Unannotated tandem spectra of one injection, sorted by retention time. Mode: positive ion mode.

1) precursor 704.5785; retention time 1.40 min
704.5771 [17%]
185.0760 [15%]
184.0723 [100%]

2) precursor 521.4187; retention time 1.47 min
521.4195 [48%]
503.4956 [9%]
494.3733 [6%]
494.3533 [7%]
485.3235 [4%]
469.3315 [15%]
468.4009 [13%]
417.0450 [14%]
405.3700 [21%]
374.2640 [11%]
361.3219 [12%]
307.2574 [9%]
284.0498 [21%]
280.2578 [18%]
278.2160 [11%]
271.0931 [26%]
221.1836 [14%]
171.0650 [20%]
148.0614 [20%]
147.1116 [12%]
137.1051 [4%]
137.0624 [39%]
133.0844 [9%]
129.0512 [8%]
125.0599 [6%]
122.9244 [5%]
95.0815 [31%]
85.1025 [23%]
45.0454 [100%]

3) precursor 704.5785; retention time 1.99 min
704.5781 [22%]
185.0763 [18%]
184.0726 [100%]

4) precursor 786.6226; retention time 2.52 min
185.0769 [5%]
184.0724 [100%]

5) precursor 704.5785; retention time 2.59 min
704.5761 [22%]
185.0760 [12%]
184.0730 [100%]

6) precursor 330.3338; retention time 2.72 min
330.3356 [100%]
312.3233 [13%]
270.2025 [11%]
137.0926 [9%]
125.0953 [9%]
125.0607 [5%]
111.0437 [4%]
103.0581 [4%]
98.9856 [5%]
81.0695 [8%]
71.0867 [4%]
45.0447 [13%]

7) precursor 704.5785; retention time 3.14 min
704.5761 [24%]
185.0759 [11%]
184.0726 [100%]

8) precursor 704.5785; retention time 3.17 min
704.5762 [23%]
185.0759 [14%]
184.0724 [100%]

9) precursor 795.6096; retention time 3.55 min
795.6071 [95%]
185.0757 [13%]
184.0723 [100%]

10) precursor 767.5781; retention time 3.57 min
767.5767 [80%]
185.0755 [15%]
184.0726 [100%]

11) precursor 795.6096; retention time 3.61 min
795.6079 [84%]
185.0756 [12%]
184.0725 [100%]

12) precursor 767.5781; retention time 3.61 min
767.5763 [81%]
185.0759 [11%]
184.0726 [100%]

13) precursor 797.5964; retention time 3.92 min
797.5937 [69%]
185.0747 [5%]
184.0723 [100%]

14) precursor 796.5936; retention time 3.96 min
796.5921 [66%]
737.4508 [4%]
184.0725 [100%]

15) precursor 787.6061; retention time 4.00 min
787.6049 [100%]
185.0760 [10%]
184.0730 [86%]

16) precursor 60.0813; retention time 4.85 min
60.0812 [25%]
45.0580 [33%]
44.0501 [100%]

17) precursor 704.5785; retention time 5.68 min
704.5784 [26%]
185.0762 [14%]
184.0731 [100%]

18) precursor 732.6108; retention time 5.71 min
732.6072 [39%]
185.0760 [16%]
184.0725 [100%]

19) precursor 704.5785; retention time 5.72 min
704.5786 [23%]
185.0764 [14%]
184.0731 [100%]

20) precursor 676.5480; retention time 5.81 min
676.5446 [15%]
185.0761 [15%]
184.0725 [100%]

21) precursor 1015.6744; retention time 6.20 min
1015.6712 [100%]
623.4371 [1%]
599.4345 [1%]
521.3411 [1%]
520.3379 [10%]
519.3232 [1%]
497.3427 [1%]
496.3379 [11%]
478.3245 [1%]
184.0726 [2%]
105.1105 [1%]
104.1069 [5%]

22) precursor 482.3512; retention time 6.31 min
184.0724 [14%]
104.1070 [100%]

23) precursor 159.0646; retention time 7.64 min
85.0300 [100%]
57.0346 [25%]

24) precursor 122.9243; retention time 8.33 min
105.0703 [62%]
68.0234 [13%]
67.0547 [100%]

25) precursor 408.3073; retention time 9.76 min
372.1475 [12%]
356.1170 [14%]
278.1701 [16%]
271.1296 [6%]
253.1154 [4%]
250.1752 [100%]
222.1728 [21%]
221.1735 [65%]
209.0764 [29%]
206.1486 [30%]
197.1285 [25%]
192.1387 [33%]
178.1209 [55%]
164.1029 [9%]
163.0703 [9%]
154.1178 [8%]
150.0862 [63%]
123.0647 [60%]
94.0547 [5%]
94.0282 [60%]
81.0173 [51%]
78.9870 [7%]
71.1033 [6%]
71.0857 [33%]
45.0322 [24%]

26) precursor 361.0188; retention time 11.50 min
361.0208 [100%]
343.0662 [5%]
319.0018 [2%]
178.0885 [13%]
165.1283 [3%]
88.0742 [3%]
45.0448 [26%]

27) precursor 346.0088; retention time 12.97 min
303.0222 [37%]
302.0206 [15%]
285.0137 [11%]
260.0044 [7%]
259.0374 [11%]
258.0293 [94%]
243.0030 [32%]
241.0264 [13%]
229.9987 [9%]
215.0471 [22%]
214.0413 [24%]
213.0232 [12%]
212.0236 [39%]
200.9663 [9%]
199.0158 [47%]
198.0059 [7%]
197.0356 [19%]
195.0243 [7%]
187.0511 [35%]
186.0436 [17%]
186.0055 [12%]
183.9901 [18%]
168.0336 [20%]
158.0146 [12%]
156.9807 [11%]
154.0189 [22%]
153.0084 [9%]
146.0153 [7%]
141.0101 [15%]
139.9993 [7%]
124.9914 [10%]
113.1042 [22%]
112.0988 [100%]
97.0770 [8%]
84.9613 [10%]
70.0644 [7%]

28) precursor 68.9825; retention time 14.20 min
63.7066 [23%]
42.1771 [4%]
42.1209 [7%]
42.0350 [100%]
41.0384 [39%]
40.9868 [12%]

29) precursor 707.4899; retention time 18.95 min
707.4912 [23%]
663.4575 [10%]
184.0726 [6%]
45.0454 [100%]

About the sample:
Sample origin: Homo sapiens
Acquired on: 6545 Q-TOF LC/MS
Data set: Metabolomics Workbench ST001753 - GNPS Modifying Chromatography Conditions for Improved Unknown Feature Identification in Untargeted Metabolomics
